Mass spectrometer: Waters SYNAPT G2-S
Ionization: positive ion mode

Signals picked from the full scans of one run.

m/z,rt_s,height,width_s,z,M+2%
452.708,1234,3.5e2,72,-,-
436.790,1234,3.2e2,35,-,-
796.570,1234,2.9e2,19,-,-
374.382,1234,2.8e2,25,-,-
333.034,1234,2.1e2,15,-,-
341.022,1238,5.2e2,19,-,-
215.220,1238,4.2e2,178,-,-
930.224,1238,3.9e2,61,-,-
539.250,1238,2.9e2,29,-,-
785.587,1238,2.1e2,17,-,-
711.232,1240,3.9e2,17,-,-
949.331,1240,3.9e2,45,-,-
516.255,1240,2.4e2,15,-,-
412.744,1242,4.4e2,87,-,-
496.693,1242,3.9e2,63,-,-
782.183,1242,3.8e2,21,-,-
332.947,1242,2.6e2,17,-,-
333.359,1242,2.5e2,29,-,-
1149.300,1244,5.2e2,47,-,-
539.179,1244,5.0e2,40,-,-
332.972,1244,4.7e2,31,-,-
1154.353,1244,3.8e2,40,-,-
290.799,1244,3.3e2,34,-,-
332.992,1244,3.2e2,15,-,-
557.108,1246,4.7e2,80,-,-
1130.385,1246,4.4e2,13,-,-
333.010,1246,3.8e2,21,-,-
374.346,1246,2.9e2,29,-,-
316.842,1248,3.8e2,23,-,-
592.678,1248,3.1e2,31,-,-
874.309,1248,2.6e2,17,-,-
314.845,1251,4.4e2,65,-,-
460.752,1251,3.9e2,101,-,-
240.224,1251,2.9e2,23,-,-
225.203,1251,2.8e2,27,-,-
470.733,1251,2.6e2,15,-,-
523.316,1253,3.9e2,61,-,-
414.743,1253,3.7e2,78,-,-
1138.382,1253,3.7e2,53,-,-
332.929,1253,3.2e2,25,-,-
474.477,1253,3.1e2,13,-,-
843.711,1253,3.0e2,17,-,-
332.939,1255,3.9e2,29,-,-
408.368,1255,3.5e2,47,-,-
571.620,1257,3.5e2,23,-,-
1170.324,1259,4.0e2,38,-,-
634.129,1259,3.4e2,23,-,-
519.150,1259,3.4e2,36,-,-
512.667,1259,3.1e2,17,-,-
215.219,1262,3.9e2,72,-,-
245.231,1262,3.7e2,21,-,-
356.856,1262,2.6e2,11,-,-
430.715,1264,5.5e2,80,-,-
332.306,1264,4.7e2,21,-,-
332.892,1264,3.9e2,23,-,-
332.380,1264,3.1e2,15,-,-
733.160,1264,2.9e2,25,-,-
522.609,1264,2.6e2,17,-,-
539.250,1266,4.3e2,25,-,-
156.036,1266,4.0e2,11,-,-
422.754,1266,3.6e2,19,-,-
181.029,1266,3.0e2,38,-,-
141.133,1268,4.2e2,21,-,-
843.720,1268,3.3e2,90,-,-
170.161,1268,2.7e2,17,-,-
316.788,1268,2.6e2,19,-,-
476.728,1270,4.5e2,174,-,-
332.900,1270,4.5e2,23,-,-
983.333,1270,4.4e2,21,-,-
394.445,1270,4.4e2,63,-,-
428.718,1270,4.1e2,45,-,-
218.940,1270,4.0e2,29,-,-
1133.362,1270,3.5e2,23,-,-
376.362,1272,5.5e2,55,-,-
949.328,1272,4.4e2,27,-,-
502.766,1272,3.0e2,23,-,-
454.761,1272,2.7e2,49,-,-
542.701,1276,3.5e2,42,-,-
504.119,1276,3.4e2,15,-,-
499.163,1276,3.1e2,13,-,-
446.685,1278,3.4e2,13,-,-
811.550,1278,3.3e2,25,-,-
333.052,1278,2.6e2,21,-,-
910.295,1280,5.2e2,32,-,-
91.047,1280,3.7e2,36,-,-
213.203,1280,3.4e2,21,-,-
479.289,1280,3.0e2,27,-,-
709.155,1280,2.9e2,15,-,-
228.225,1282,4.0e2,19,-,-
306.859,1282,2.9e2,13,-,-
430.098,1282,2.6e2,17,-,-
332.760,1282,2.4e2,19,-,-
398.792,1284,4.4e2,34,-,-
831.714,1284,3.7e2,57,-,-
215.252,1284,3.6e2,36,-,-
921.772,1284,3.3e2,27,-,-
111.085,1286,4.4e2,17,-,-
134.111,1286,3.5e2,36,-,-
857.736,1286,3.3e2,15,-,-
316.787,1286,2.9e2,15,-,-
480.718,1286,2.3e2,13,-,-
710.222,1289,4.1e2,21,-,-
1058.339,1289,4.0e2,21,-,-
913.513,1289,2.2e2,13,-,-
518.742,1291,4.1e2,38,-,-
324.909,1293,4.0e2,17,-,-
412.771,1293,3.5e2,25,-,-
462.825,1295,5.1e2,25,-,-
332.496,1295,2.2e2,25,-,-
388.725,1297,2.4e2,25,-,-
557.112,1299,3.5e2,11,-,-
282.050,1299,3.3e2,11,-,-
452.706,1299,3.3e2,30,-,-
1058.344,1302,5.6e2,23,-,-
370.757,1302,4.9e2,107,-,-
948.327,1302,4.0e2,28,-,-
332.459,1302,3.2e2,17,-,-
950.330,1302,3.0e2,19,-,-
804.686,1302,2.3e2,21,-,-
429.246,1304,5.4e2,65,-,-
374.748,1304,4.9e2,15,-,-
783.177,1304,4.8e2,27,-,-
415.044,1304,4.7e2,103,-,-
523.313,1304,4.0e2,32,-,-
558.732,1304,2.9e2,32,-,-
478.805,1304,2.5e2,21,-,-
436.791,1306,4.9e2,51,-,-
438.730,1306,4.0e2,33,-,-
857.198,1306,3.6e2,68,-,-
917.735,1306,2.1e2,33,-,-
340.805,1309,4.5e2,67,-,-
332.914,1309,3.3e2,25,-,-
539.177,1311,4.0e2,91,-,-
558.680,1311,3.8e2,49,-,-
510.671,1311,3.1e2,52,-,-
592.676,1311,2.9e2,21,-,-
547.374,1311,2.7e2,19,-,-
895.750,1314,3.7e2,13,-,-
709.158,1316,4.8e2,27,-,-
557.107,1316,4.2e2,27,-,-
141.132,1316,4.2e2,45,-,-
332.945,1316,4.2e2,15,-,-
552.652,1316,3.6e2,19,-,-
534.715,1318,4.0e2,80,-,-
138.932,1318,3.8e2,31,-,-
845.728,1318,3.6e2,25,-,-
266.864,1318,2.4e2,29,-,-
474.473,1318,2.4e2,19,-,-
1079.260,1320,5.6e2,19,1,-
763.252,1320,3.1e2,19,-,-
332.973,1320,2.7e2,13,-,-
925.519,1322,2.1e2,30,-,-
528.526,1324,3.5e2,51,-,-
832.720,1324,2.6e2,15,-,-
234.912,1327,5.4e2,13,-,-
453.219,1327,4.2e2,122,-,-
497.248,1327,3.5e2,50,-,-
228.223,1327,3.5e2,42,-,-
693.207,1329,4.6e2,44,-,-
571.616,1329,4.4e2,136,-,-
829.696,1329,3.0e2,19,-,-
958.531,1329,2.6e2,9,-,-
797.559,1329,2.5e2,15,-,-
522.610,1333,4.9e2,58,-,-
332.938,1333,4.5e2,23,-,-
332.987,1333,3.7e2,27,-,-
372.832,1333,3.6e2,47,-,-
240.223,1333,3.5e2,17,-,-
1130.357,1335,4.9e2,25,-,-
856.347,1335,2.8e2,19,-,-
348.331,1337,5.0e2,19,-,-
817.699,1337,3.5e2,56,-,-
886.551,1337,3.0e2,19,-,-
542.583,1341,5.5e2,23,-,-
709.147,1341,3.7e2,34,-,-
812.534,1341,2.7e2,31,-,-
332.963,1341,2.3e2,31,-,-
330.821,1343,3.8e2,32,-,-
245.231,1343,3.6e2,15,-,-
591.404,1343,3.2e2,71,-,-
452.708,1345,4.2e2,76,-,-
547.372,1345,4.2e2,23,-,-
539.178,1345,4.1e2,58,-,-
567.345,1345,3.8e2,32,-,-
494.693,1345,3.1e2,15,-,-
594.677,1347,2.0e2,23,-,-
931.228,1349,4.8e2,38,-,-
366.415,1349,4.7e2,11,-,-
438.732,1349,4.2e2,29,-,-
374.344,1349,4.1e2,15,-,-
333.025,1349,3.1e2,25,-,-
333.065,1352,4.2e2,30,-,-
420.817,1352,3.2e2,17,-,-
376.361,1354,4.4e2,50,-,-
522.611,1354,4.0e2,17,-,-
454.759,1354,3.8e2,56,-,-
815.677,1354,3.5e2,13,-,-
137.931,1356,2.4e2,22,-,-
368.428,1358,4.6e2,72,-,-
213.203,1358,3.7e2,23,-,-
470.734,1358,3.2e2,71,-,-
332.584,1358,3.0e2,19,-,-
494.777,1358,2.9e2,15,-,-
212.236,1360,4.6e2,19,-,-
356.072,1360,2.9e2,29,-,-
102.084,1360,2.1e2,17,-,-
422.759,1362,4.7e2,15,-,-
412.770,1362,4.6e2,36,-,-
454.842,1362,4.4e2,61,-,-
503.346,1362,2.7e2,23,-,-
332.786,1365,3.3e2,25,-,-
701.436,1365,2.9e2,44,-,-
346.350,1367,5.2e2,37,-,-
332.974,1367,4.5e2,36,-,-
709.153,1367,4.1e2,31,-,-
947.324,1367,3.4e2,29,-,-
91.047,1367,3.1e2,44,-,-
346.315,1369,4.4e2,25,-,-
631.140,1369,4.0e2,11,-,-
611.373,1369,3.7e2,105,-,-
1132.362,1371,5.5e2,31,-,-
316.844,1374,3.3e2,32,-,-
372.752,1376,5.4e2,82,-,-
124.018,1376,2.8e2,27,-,-
539.251,1379,4.9e2,115,-,-
366.848,1379,4.4e2,17,-,-
156.037,1379,3.9e2,31,-,-
409.287,1379,3.6e2,24,-,-
492.703,1381,4.2e2,21,-,-
869.734,1381,3.7e2,22,-,-
452.766,1381,3.4e2,46,-,-
829.704,1381,3.4e2,15,-,-
322.833,1383,4.6e2,31,-,-
523.315,1383,4.5e2,38,-,-
856.354,1383,3.6e2,21,-,-
910.297,1385,5.5e2,117,-,-
522.610,1385,4.7e2,42,-,-
316.840,1387,4.7e2,61,-,-
541.276,1387,4.6e2,21,-,-
316.788,1387,3.5e2,21,-,-
957.543,1387,2.9e2,19,-,-
398.794,1389,5.0e2,128,-,-
1132.381,1389,4.1e2,40,-,-
332.987,1389,3.8e2,15,-,-
543.586,1389,3.3e2,19,-,-
91.047,1389,2.2e2,13,-,-
632.136,1392,5.3e2,27,-,-
557.110,1394,4.4e2,86,-,-
330.821,1394,4.4e2,52,-,-
416.874,1394,4.3e2,42,-,-
845.734,1394,3.9e2,38,-,-
332.383,1394,3.2e2,17,-,-
375.219,1396,4.4e2,46,-,-
897.769,1396,2.9e2,46,-,-
711.236,1396,2.8e2,32,-,-
576.871,1398,5.1e2,57,-,-
530.542,1398,4.5e2,22,-,-
137.929,1398,3.4e2,11,-,-
552.653,1398,3.2e2,17,-,-
412.770,1398,2.8e2,11,-,-
909.314,1398,2.4e2,17,-,-
332.378,1400,3.1e2,13,-,-
895.753,1400,2.9e2,25,-,-
843.714,1404,4.9e2,36,-,-
332.788,1404,2.9e2,19,-,-
817.690,1404,2.8e2,17,-,-
358.777,1404,2.4e2,21,-,-
910.290,1406,4.3e2,29,-,-
871.749,1406,3.9e2,21,-,-
763.245,1406,3.8e2,67,-,-
438.865,1406,3.1e2,27,-,-
814.615,1406,2.4e2,23,-,-
349.333,1406,1.9e2,19,-,-
453.217,1408,5.1e2,40,-,-
346.312,1408,4.7e2,38,-,-
292.875,1408,3.6e2,53,-,-
274.909,1408,3.2e2,59,-,-
408.369,1408,2.9e2,34,-,-
827.686,1408,2.1e2,8,-,-
1057.352,1410,4.8e2,15,-,-
709.160,1410,4.3e2,25,-,-
294.929,1412,5.6e2,58,-,-
1006.247,1414,3.6e2,25,-,-
831.720,1417,3.5e2,19,1,-
332.458,1417,3.4e2,19,-,-
462.827,1417,3.2e2,27,-,-
496.693,1417,2.5e2,21,-,-
234.915,1419,5.4e2,15,-,-
845.728,1419,4.4e2,34,-,-
376.937,1419,4.4e2,98,-,-
478.804,1421,4.7e2,33,-,-
322.834,1421,3.9e2,29,-,-
494.698,1421,3.5e2,19,-,-
523.316,1423,3.7e2,13,-,-
539.246,1423,3.0e2,8,-,-
985.317,1423,2.2e2,15,-,-
316.838,1425,5.5e2,61,-,-
503.345,1425,3.1e2,61,-,-
420.815,1425,3.0e2,29,-,-
773.605,1425,2.8e2,13,-,-
817.692,1425,2.6e2,27,-,-
416.873,1425,2.4e2,19,-,-
711.234,1427,3.0e2,17,-,-
701.429,1427,2.8e2,13,-,-
332.912,1427,2.5e2,21,-,-
857.209,1430,4.6e2,15,-,-
949.324,1430,4.0e2,27,-,-
282.051,1430,2.9e2,30,-,-
478.721,1430,2.7e2,25,-,-
843.715,1430,2.3e2,17,-,-
560.899,1430,2.3e2,23,-,-
459.315,1430,1.8e2,21,-,-
368.430,1432,4.6e2,15,-,-
334.925,1432,2.8e2,31,-,-
245.232,1434,5.0e2,42,-,-
577.384,1434,2.3e2,17,-,-
322.832,1436,5.0e2,27,-,-
332.784,1436,3.1e2,17,-,-
324.830,1436,2.2e2,17,-,-
340.804,1438,5.5e2,33,-,-
332.927,1438,5.4e2,17,-,-
1129.383,1438,5.4e2,23,-,-
543.585,1438,3.4e2,10,-,-
567.345,1440,4.4e2,47,-,-
836.259,1440,3.9e2,15,-,-
403.419,1440,2.9e2,27,-,-
694.201,1444,4.0e2,17,-,-
266.864,1444,3.2e2,62,-,-
1055.362,1446,5.3e2,15,-,-
430.448,1446,2.8e2,13,-,-
413.272,1446,2.7e2,19,-,-
783.175,1446,2.6e2,27,-,-
632.136,1448,3.5e2,17,-,-
332.943,1448,3.3e2,23,-,-
366.846,1448,2.9e2,34,-,-
693.199,1450,5.1e2,25,-,-
762.258,1450,3.9e2,25,-,-
831.715,1450,2.7e2,13,-,-
364.325,1450,2.4e2,23,-,-
552.650,1450,2.4e2,21,-,-
845.736,1450,2.0e2,21,-,-
400.898,1452,3.4e2,45,-,-
422.812,1452,2.3e2,19,-,-
113.109,1455,4.2e2,25,-,-
333.069,1455,3.6e2,29,-,-
332.968,1455,3.4e2,13,-,-
332.864,1455,3.2e2,21,-,-
541.277,1455,3.2e2,21,-,-
298.870,1455,2.8e2,19,-,-
213.236,1455,2.2e2,25,-,-
927.237,1457,4.7e2,19,-,-
367.416,1457,2.3e2,13,-,-
75.084,1457,2.3e2,21,-,-
207.028,1459,3.5e2,36,-,-
415.045,1459,3.5e2,15,-,-
517.259,1459,2.8e2,17,-,-
444.777,1459,2.7e2,27,-,-
930.231,1461,2.1e2,29,-,-
332.991,1463,4.0e2,9,-,-
301.075,1463,3.5e2,21,-,-
128.113,1463,2.0e2,11,-,-
542.584,1465,5.2e2,19,-,-
430.098,1465,3.4e2,26,-,-
257.232,1465,3.3e2,17,-,-
243.287,1465,3.1e2,26,-,-
949.335,1468,3.5e2,9,-,-
416.873,1468,3.3e2,9,-,-
474.478,1468,3.1e2,23,-,-
332.384,1468,2.7e2,15,-,-
857.201,1468,2.6e2,25,-,-
273.167,1468,2.2e2,27,-,-
374.347,1468,2.0e2,15,-,-
170.160,1470,4.4e2,62,-,-
333.063,1470,2.8e2,30,-,-
1078.275,1470,2.7e2,21,-,-
1076.266,1470,2.3e2,32,-,-
300.328,1472,3.7e2,13,-,-
708.157,1472,3.5e2,49,-,-
221.081,1472,3.3e2,15,-,-
497.245,1472,2.5e2,34,-,-
985.308,1472,2.3e2,19,-,-
332.745,1472,2.0e2,25,-,-
1056.503,1472,1.8e2,17,-,-
363.377,1474,3.1e2,23,-,-
333.075,1474,3.1e2,21,-,-
817.707,1474,2.6e2,31,-,-
876.302,1474,2.5e2,11,-,-
700.244,1474,1.7e2,15,-,-
332.975,1476,3.4e2,21,-,-
1128.388,1476,3.2e2,11,-,-
302.860,1476,2.7e2,15,-,-
539.254,1476,2.7e2,23,-,-
332.582,1476,2.6e2,18,-,-
217.102,1478,3.1e2,32,-,-
1130.350,1482,3.7e2,17,-,-
96.915,1482,2.9e2,34,-,-
332.847,1482,2.4e2,15,-,-
515.245,1484,2.0e2,22,-,-
58.057,1486,2.6e2,11,-,-
284.890,1487,3.2e2,41,-,-
318.315,1487,2.6e2,15,-,-
1001.251,1489,3.0e2,28,-,-
715.188,1489,2.9e2,17,-,-
